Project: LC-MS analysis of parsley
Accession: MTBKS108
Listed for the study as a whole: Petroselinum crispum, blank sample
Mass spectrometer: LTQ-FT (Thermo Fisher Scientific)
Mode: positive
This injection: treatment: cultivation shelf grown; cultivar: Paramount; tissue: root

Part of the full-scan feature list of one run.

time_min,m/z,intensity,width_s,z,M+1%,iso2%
94.09,552.8576,3.0e4,14,-,-,-
94.37,552.8721,3.7e4,35,-,-,-
94.47,552.8766,3.8e4,10,-,-,-
94.64,327.2713,6.2e4,141,1,22,-
94.68,614.2819,3.7e4,8,-,-,-
94.68,691.0645,3.4e4,8,-,-,-
94.68,552.8539,3.3e4,12,-,-,-
94.75,477.1544,4.8e4,21,-,-,-
94.75,614.3005,4.4e4,47,-,-,-
94.78,552.8664,3.7e4,10,-,-,-
94.78,691.0844,3.6e4,55,-,-,-
94.81,326.2112,8.0e4,8,-,-,-
94.84,614.2910,3.3e4,13,-,-,-
94.93,614.3076,4.7e4,13,-,-,-
94.96,691.0915,4.0e4,35,-,-,-
94.99,691.1057,3.8e4,16,-,-,-
94.99,628.3999,3.1e4,17,1,39,-
95.02,552.8914,4.0e4,14,-,-,-
95.02,527.3520,2.9e4,17,1,31,-
95.05,467.3309,3.0e4,10,1,37,-
95.13,552.8740,4.2e4,10,-,-,-
95.21,391.2630,1.1e5,19,1,25,-
95.21,431.2557,6.6e4,17,1,33,-
95.21,614.3253,4.0e4,10,-,-,-
95.21,454.2953,3.7e4,19,-,-,-
95.21,691.1156,3.5e4,22,-,-,-
95.24,447.2296,3.7e4,19,1,25,-
95.27,614.3112,4.3e4,16,-,-,-
95.27,552.8820,3.9e4,35,-,-,-
95.36,614.2927,4.9e4,9,-,-,-
95.36,691.0779,4.1e4,12,-,-,-
95.46,614.3241,4.8e4,10,-,-,-
95.53,691.0986,3.2e4,12,-,-,-
95.60,327.2713,6.4e4,58,1,22,-
95.60,507.1650,4.4e4,18,1,32,-
95.66,552.9006,3.7e4,22,-,-,-
95.70,285.1848,5.4e4,18,1,15,-
95.70,614.3184,4.3e4,12,-,-,-
95.70,691.1068,3.5e4,6,-,-,-
95.73,552.9053,4.4e4,44,-,-,-
95.79,614.3344,5.0e4,20,-,-,-
95.86,552.9246,3.4e4,12,-,-,-
95.86,285.1848,2.8e4,8,1,21,-
95.89,614.3555,4.1e4,12,-,-,-
95.89,552.9196,3.1e4,18,-,-,-
96.10,614.3441,4.3e4,21,-,-,-
96.10,552.9118,3.8e4,21,-,-,-
96.13,614.3565,4.2e4,10,-,-,-
96.13,552.9224,3.6e4,14,-,-,-
96.24,614.3357,4.6e4,14,-,-,-
96.24,519.1988,3.4e4,10,-,-,-
96.41,614.3284,4.7e4,32,-,-,-
96.47,691.1153,4.1e4,16,-,-,-
96.51,614.3374,4.0e4,16,-,-,-
96.54,326.2114,5.9e4,22,1,20,-
96.54,552.9005,3.3e4,26,-,-,-
96.54,552.9071,3.3e4,12,-,-,-
96.57,691.1211,3.4e4,30,-,-,-
96.64,614.2984,3.7e4,16,-,-,-
96.64,691.0814,3.3e4,16,-,-,-
96.64,552.8717,3.0e4,22,-,-,-
96.87,614.3333,3.8e4,12,-,-,-
96.94,378.2427,6.3e4,20,1,26,-
96.97,614.3016,4.7e4,24,-,-,-
96.97,552.8766,4.1e4,14,-,-,-
96.97,691.0865,4.0e4,10,-,-,-
97.14,778.4098,4.7e4,16,1,45,-
97.21,601.4004,5.8e4,40,1,38,-
97.21,614.2890,5.7e4,12,-,-,-
97.21,691.0734,4.7e4,16,-,-,-
97.21,502.6032,3.2e4,10,-,-,-
97.25,327.2713,7.1e4,89,-,-,-
97.25,552.8630,4.7e4,22,-,-,-
97.31,555.4198,6.4e4,14,1,39,-
97.31,808.4206,3.6e4,22,1,46,-
97.34,328.2270,1.2e5,8,1,28,-
97.34,552.8925,4.7e4,15,-,-,-
97.34,502.6321,3.1e4,38,-,-,-
97.44,502.6261,3.0e4,38,-,-,-
97.47,632.4313,4.9e4,17,1,46,-
97.47,552.8856,4.4e4,34,-,-,-
97.47,572.4100,3.3e4,17,1,45,-
97.50,531.3833,8.7e4,15,1,36,-
97.50,877.5982,6.3e4,11,1,64,22
97.50,389.2474,5.9e4,20,1,36,-
97.50,944.7165,4.6e4,15,1,65,21
97.50,691.0989,4.2e4,13,-,-,-
97.50,471.3621,3.7e4,15,1,34,-
97.53,603.4157,1.1e5,18,1,43,-
97.53,817.5763,2.8e4,15,1,80,-
97.56,614.3262,4.3e4,11,-,-,-
97.56,691.1155,3.6e4,13,-,-,-
97.59,691.0871,3.8e4,11,-,-,-
97.65,614.3156,5.2e4,28,-,-,-
97.65,691.1055,4.1e4,12,-,-,-
97.72,691.0742,4.3e4,18,-,-,-
97.75,679.4321,3.1e4,27,1,36,-
97.78,327.2713,6.9e4,69,1,21,-
97.78,614.3067,5.0e4,16,-,-,-
97.78,691.0960,4.5e4,14,-,-,-
97.78,552.8775,3.8e4,29,-,-,-
97.78,502.6188,2.9e4,27,-,-,-
97.85,614.2848,3.8e4,10,-,-,-
97.85,552.8584,3.3e4,10,-,-,-
97.92,614.2944,5.1e4,26,-,-,-
97.92,552.8688,4.2e4,33,-,-,-
98.12,614.3303,4.6e4,12,-,-,-
98.12,552.8942,4.6e4,41,-,-,-
98.22,614.2962,3.0e4,10,-,-,-
98.32,453.2636,3.0e4,19,1,28,-
98.37,614.3328,3.3e4,7,-,-,-
98.40,691.0941,3.1e4,13,-,-,-
98.44,552.8801,2.8e4,15,-,-,-
98.47,600.4177,6.4e4,21,1,46,15
98.47,520.2695,3.4e4,18,1,36,-
98.50,489.2273,1.1e5,18,1,32,7
98.53,614.3218,5.4e4,37,-,-,-
98.53,527.1835,4.7e4,18,1,32,-
98.53,691.1132,4.5e4,8,-,-,-
98.53,506.2541,4.2e4,18,1,41,-
98.60,282.2790,3.2e4,14,1,23,-
98.73,691.0836,3.9e4,18,-,-,-
98.73,552.8708,3.8e4,18,-,-,-
98.76,614.2744,4.1e4,12,-,-,-
98.83,327.2713,3.0e4,26,1,25,-
98.93,691.1049,3.2e4,18,-,-,-
98.96,704.5229,3.9e4,254,-,-,-
99.03,614.3275,4.0e4,20,-,-,-
99.06,552.8801,2.9e4,8,-,-,-
99.13,614.2807,3.1e4,21,-,-,-
99.16,552.8627,3.0e4,16,-,-,-
99.20,691.0673,2.8e4,18,-,-,-
99.30,569.3586,2.8e4,23,1,42,-
99.36,552.8709,4.8e4,17,-,-,-
99.36,502.6113,3.3e4,15,-,-,-
99.45,1286.1691,9.4e4,33,-,-,-
99.45,327.2713,5.9e4,20,1,14,-
99.45,575.5036,4.8e4,64,-,-,-
99.45,668.5973,3.0e4,21,-,-,-
99.48,1000.7857,5.3e4,33,-,-,-
99.48,661.3846,3.8e4,20,1,41,-
99.48,1251.1508,3.6e4,29,-,-,-
99.48,369.1695,3.6e4,16,-,-,-
99.48,653.5355,3.0e4,33,-,-,-
99.48,664.4322,2.8e4,20,1,36,37
99.51,951.8419,1.1e5,29,1,73,-
99.51,599.4093,5.6e4,25,1,34,-
99.54,282.2791,8.8e4,31,-,-,-
99.54,502.6357,5.3e4,16,-,-,-
99.54,394.9341,4.3e4,12,-,-,-
99.54,368.6014,2.9e4,10,-,-,-
99.57,512.3887,1.3e5,18,1,49,-
99.57,824.6740,1.0e5,18,1,66,25
99.57,715.5450,9.3e4,16,1,62,-
99.57,519.2120,8.3e4,37,-,-,-
99.57,653.5718,6.3e4,25,1,43,-
99.57,1009.8200,5.9e4,14,1,76,35
99.57,1313.0703,5.8e4,27,1,53,-
99.57,372.3293,5.1e4,19,1,19,-
99.57,616.5122,4.2e4,25,1,44,-
99.57,966.1209,3.7e4,35,-,-,-
99.57,801.6584,3.6e4,14,1,54,-
99.57,923.7075,3.5e4,12,1,78,-
99.57,442.3346,3.2e4,25,1,48,-
99.57,1343.8820,3.2e4,20,-,-,-
99.57,480.4921,2.9e4,37,-,-,-
99.57,1348.9180,2.8e4,18,-,-,-
99.60,614.3301,9.6e4,20,-,-,-
99.60,738.5609,9.2e4,14,1,71,27
99.60,691.1107,8.6e4,9,-,-,-
99.60,552.8983,8.5e4,14,-,-,-
99.60,999.7825,7.5e4,31,-,-,-
99.60,641.5085,7.2e4,14,1,45,-
99.60,789.8366,4.7e4,10,-,-,-
99.60,1095.9329,4.4e4,12,1,97,41
99.60,394.9252,4.3e4,27,-,-,-
99.60,679.5242,3.8e4,14,1,58,-
99.60,756.5720,3.3e4,14,1,61,-
99.60,425.3092,3.1e4,33,-,-,-
99.60,455.2790,3.0e4,19,-,-,-
99.63,552.8885,7.3e4,10,-,-,-
99.63,666.5818,4.8e4,23,1,37,-
99.63,494.3781,3.9e4,16,-,-,-
99.63,481.7789,2.9e4,35,-,-,-
99.66,614.3049,8.5e4,11,-,-,-
99.66,502.6176,5.0e4,27,-,-,-
99.66,657.5668,4.8e4,25,-,-,-
99.66,286.2165,4.2e4,19,-,-,-
99.66,394.9152,4.0e4,29,-,-,-
99.66,552.8642,3.0e4,12,-,-,-
99.69,614.3108,9.3e4,25,-,-,-
99.69,691.0954,7.9e4,12,-,-,-
99.69,552.8811,7.3e4,27,-,-,-
99.69,1312.0674,5.8e4,29,-,-,-
99.69,789.8191,5.0e4,29,-,-,-
99.69,1250.1489,4.2e4,27,-,-,-
99.69,394.9200,4.2e4,14,-,-,-
99.69,1382.1336,4.0e4,9,-,-,-
99.69,1105.7380,3.8e4,31,-,-,-
99.69,921.4452,3.3e4,7,-,-,-
99.72,327.2713,6.5e4,9,1,30,-
99.72,460.7401,2.9e4,31,-,-,-
99.75,1287.1718,8.6e4,35,1,54,25
99.84,1382.1845,3.1e4,13,-,-,-
99.91,649.5589,6.0e4,25,-,-,-
99.91,614.3296,5.8e4,14,-,-,-
99.91,552.8971,5.5e4,17,-,-,-
99.91,789.8424,3.3e4,17,-,-,-
99.91,502.6374,3.3e4,17,-,-,-
99.97,569.3585,7.1e4,18,1,39,-
99.97,961.8447,7.0e4,23,1,64,25
100.00,650.5622,2.9e4,23,-,-,-
100.07,268.2058,3.3e4,10,-,-,-
100.10,394.9221,3.3e4,23,-,-,-
100.14,502.6256,4.9e4,27,-,-,-
100.14,1382.1527,3.9e4,23,-,-,-
100.14,688.4638,3.5e4,29,1,40,-
100.17,552.8821,7.4e4,19,-,-,-
100.17,282.2790,6.1e4,22,-,-,-
100.17,701.4647,5.2e4,14,1,53,-
100.17,789.8265,4.4e4,33,-,-,-
100.17,659.3696,3.0e4,11,1,44,-
100.20,328.2846,4.4e4,11,-,-,-
100.20,475.3937,4.0e4,10,-,-,-
100.20,394.9170,3.8e4,12,-,-,-
100.20,651.1558,3.0e4,44,1,22,-
100.20,460.7349,3.0e4,10,-,-,-
100.20,368.5899,3.0e4,6,-,-,-
100.23,704.5231,6.9e4,248,-,-,-
100.23,391.2842,5.2e4,21,1,36,-
100.23,762.4153,3.8e4,8,-,-,-
100.23,502.6100,2.9e4,26,-,-,-
100.26,282.2792,5.1e4,9,-,-,-
100.30,614.3185,8.1e4,29,-,-,-
100.30,552.8887,6.7e4,34,-,-,-
100.30,449.2897,3.6e4,9,-,-,-
100.32,556.4002,7.4e4,13,1,37,-
100.32,705.5266,2.9e4,53,-,-,-
100.35,552.8721,4.5e4,25,-,-,-
100.38,614.2888,6.2e4,5,-,-,-
100.38,614.3005,5.7e4,17,-,-,-
100.38,691.0707,5.0e4,15,-,-,-
100.38,552.8619,4.6e4,15,-,-,-
100.42,516.3688,4.0e4,11,1,41,-
100.42,971.5097,3.2e4,9,-,-,-
100.45,407.2582,7.8e4,11,1,29,-
100.45,614.3372,6.4e4,11,-,-,-
100.45,552.9065,5.4e4,11,-,-,-
100.45,488.3373,5.0e4,11,-,-,-
100.45,502.3530,4.5e4,10,1,22,-
100.45,691.1184,3.9e4,17,-,-,-
100.45,502.6432,3.1e4,9,-,-,-
100.45,509.2666,3.0e4,11,-,-,-
100.45,598.4025,3.0e4,11,-,-,-
100.45,789.8530,2.9e4,17,-,-,-
100.48,614.3231,7.5e4,8,-,-,-
100.51,834.6153,3.4e4,15,1,47,-
100.51,538.2070,3.0e4,8,-,-,-
100.54,614.3034,8.4e4,14,-,-,-
100.54,552.8749,7.0e4,14,-,-,-
100.54,691.0887,6.5e4,27,-,-,-
100.54,502.6149,4.6e4,14,-,-,-
100.54,1382.1307,3.5e4,8,-,-,-
100.54,1105.7182,3.1e4,10,-,-,-
100.58,790.5903,3.1e4,19,1,38,-
100.61,667.6072,3.0e4,17,-,-,-
100.64,434.2452,5.2e4,15,-,-,-
100.64,538.3894,5.1e4,12,1,48,-
100.64,394.9178,3.5e4,12,-,-,-
100.67,502.6232,4.7e4,15,-,-,-
100.71,502.6350,5.6e4,11,-,-,-
100.71,394.9281,4.3e4,17,-,-,-
100.71,425.3091,3.1e4,11,-,-,-
100.74,467.2796,3.8e4,12,-,-,-
100.77,614.4841,3.5e4,55,-,-,-
100.80,614.3243,8.4e4,20,-,-,-
100.80,552.8902,6.5e4,7,-,-,-
100.83,431.2557,1.0e5,12,1,28,-
100.83,454.3318,6.9e4,10,1,23,-
100.83,502.6282,4.9e4,14,-,-,-
100.83,286.2165,4.8e4,12,-,-,-
100.83,582.3426,3.7e4,9,-,-,-
100.83,598.5015,2.9e4,12,-,-,-
100.85,447.2297,1.3e5,12,1,33,-
100.85,440.3161,1.2e5,10,1,30,-
100.85,614.2845,7.3e4,5,-,-,-
100.85,834.5678,5.8e4,8,1,60,-
100.85,855.4961,2.9e4,7,-,-,-
100.88,789.8013,6.0e4,17,-,-,-
100.88,394.9074,5.2e4,26,-,-,-
100.88,498.3216,3.3e4,12,1,43,-
100.88,913.5034,3.2e4,7,-,-,-
100.88,839.5230,3.0e4,7,1,51,-
100.91,505.2353,1.2e5,15,1,29,-
100.91,614.7396,6.7e4,344,-,-,-
100.91,207.1016,5.4e4,15,-,-,-
100.91,552.8721,5.4e4,21,-,-,-
100.91,537.3325,4.6e4,13,1,38,-
100.91,363.2315,4.3e4,7,-,-,-
100.91,489.2613,3.7e4,10,-,-,-
100.91,950.5323,3.2e4,12,1,76,-
100.91,207.1005,3.1e4,18,-,-,-
100.91,972.5106,2.9e4,12,-,-,-
100.94,967.4177,7.1e4,301,-,-,-
100.94,673.2223,5.7e4,299,-,-,-
100.94,570.4578,5.3e4,30,-,-,-
100.94,563.8336,4.3e4,301,-,-,-
100.94,519.5866,3.8e4,303,-,-,-
100.94,591.3871,3.7e4,18,-,-,-
100.94,391.2481,3.1e4,10,-,-,-
100.97,614.3127,1.2e5,6,-,-,-
100.97,552.8831,9.9e4,8,-,-,-
100.97,691.1009,9.6e4,8,-,-,-
100.97,562.9519,8.6e4,301,-,-,-
100.97,492.3474,7.5e4,11,1,25,-
100.97,516.9751,7.2e4,301,-,-,-
100.97,1120.6141,7.0e4,187,-,-,-
100.97,502.6222,6.2e4,23,-,-,-
100.97,747.0906,6.1e4,301,-,-,-
100.97,789.8306,5.8e4,26,-,-,-
100.97,518.4642,5.8e4,299,-,-,-
100.97,612.6471,5.7e4,225,-,-,-
100.97,748.6441,5.3e4,188,-,-,-
100.97,394.9213,4.7e4,13,-,-,-
100.97,847.0650,4.6e4,231,-,-,-
100.97,921.4584,4.1e4,19,-,-,-
100.97,610.5691,4.0e4,300,-,-,-
100.97,425.2961,3.9e4,37,-,-,-
100.97,839.1668,3.8e4,299,-,-,-
100.97,368.5930,3.2e4,37,-,-,-
100.97,478.3316,3.2e4,15,-,-,-
100.97,479.8522,3.2e4,225,-,-,-
100.97,559.4525,2.9e4,280,-,-,-
100.97,560.7597,2.9e4,263,-,-,-
100.99,363.2319,1.0e5,10,1,32,-
100.99,475.3322,9.2e4,15,1,39,-
100.99,552.8986,8.7e4,10,-,-,-
100.99,464.3523,8.0e4,21,1,33,-
100.99,843.0973,7.6e4,299,-,-,-
100.99,750.2043,7.2e4,303,-,-,-
100.99,562.0730,6.6e4,301,-,-,-
100.99,561.1968,6.5e4,301,-,-,-
100.99,1124.1132,6.3e4,184,-,-,-
100.99,560.3233,6.0e4,299,-,-,-
100.99,675.7498,5.8e4,299,-,-,-
100.99,1127.6348,5.7e4,63,-,-,-
100.99,798.5138,5.6e4,8,1,44,-
100.99,613.6916,5.3e4,141,-,-,-
100.99,1122.3607,5.1e4,67,-,-,-
100.99,789.8485,5.0e4,5,-,-,-
100.99,1125.8711,4.7e4,26,-,-,-
100.99,846.0695,4.1e4,299,-,-,-
100.99,518.8378,4.0e4,303,-,-,-
100.99,845.0765,3.4e4,217,-,-,-
101.02,691.0783,9.9e4,15,-,-,-
101.02,964.8251,9.1e4,303,-,-,-
101.02,517.7185,9.0e4,301,-,-,-
101.02,962.2460,8.4e4,301,-,-,-
101.02,502.6064,7.0e4,6,-,-,-
101.02,959.6810,6.5e4,299,-,-,-
101.02,677.0206,6.0e4,303,-,-,-
101.02,408.2829,4.4e4,11,-,-,-
101.02,518.0911,3.9e4,299,-,-,-
101.02,483.7209,3.4e4,301,-,-,-
101.02,449.3163,3.2e4,19,-,-,-
101.02,812.5615,3.1e4,6,-,-,-
101.02,450.5051,3.0e4,212,-,-,-
101.02,571.4612,2.9e4,13,-,-,-
101.05,491.3270,5.6e4,15,1,29,-
101.05,1353.9927,2.9e4,86,-,-,-
101.07,481.1349,4.7e4,301,-,-,-
101.07,394.9165,4.6e4,17,-,-,-
101.07,674.4632,3.6e4,10,1,42,-
101.07,1348.9168,3.4e4,70,-,-,-
101.07,1343.8840,3.3e4,26,-,-,-
101.07,483.0718,3.1e4,213,-,-,-
101.10,614.2825,6.8e4,11,-,-,-
101.10,691.0666,6.4e4,5,-,-,-
101.10,552.8573,6.4e4,11,-,-,-
101.10,526.4316,6.1e4,18,1,38,-
101.10,547.3609,3.9e4,53,-,-,-
101.10,394.9015,3.3e4,5,-,-,-
101.10,520.7139,3.1e4,289,-,-,-
101.13,582.3426,3.4e4,8,-,-,-
101.18,447.2297,5.7e4,13,-,-,-
101.18,440.3161,4.3e4,12,-,-,-
101.18,431.2558,4.1e4,12,1,35,-
101.18,469.1648,2.9e4,7,-,-,-
101.21,614.3361,6.3e4,9,-,-,-
101.21,705.2102,4.6e4,21,1,38,-
101.21,502.6382,3.8e4,9,-,-,-
101.21,454.3317,2.8e4,12,-,-,-
101.24,280.2635,1.1e5,10,1,20,-
101.24,552.9002,5.8e4,14,-,-,-
101.24,589.4367,4.5e4,36,-,-,-
101.24,485.3417,3.8e4,18,-,-,-
101.24,1058.7471,3.7e4,11,1,80,30
101.24,394.9267,3.2e4,29,-,-,-
101.24,437.2688,3.1e4,15,-,-,-
101.27,503.3522,9.0e4,18,1,34,-
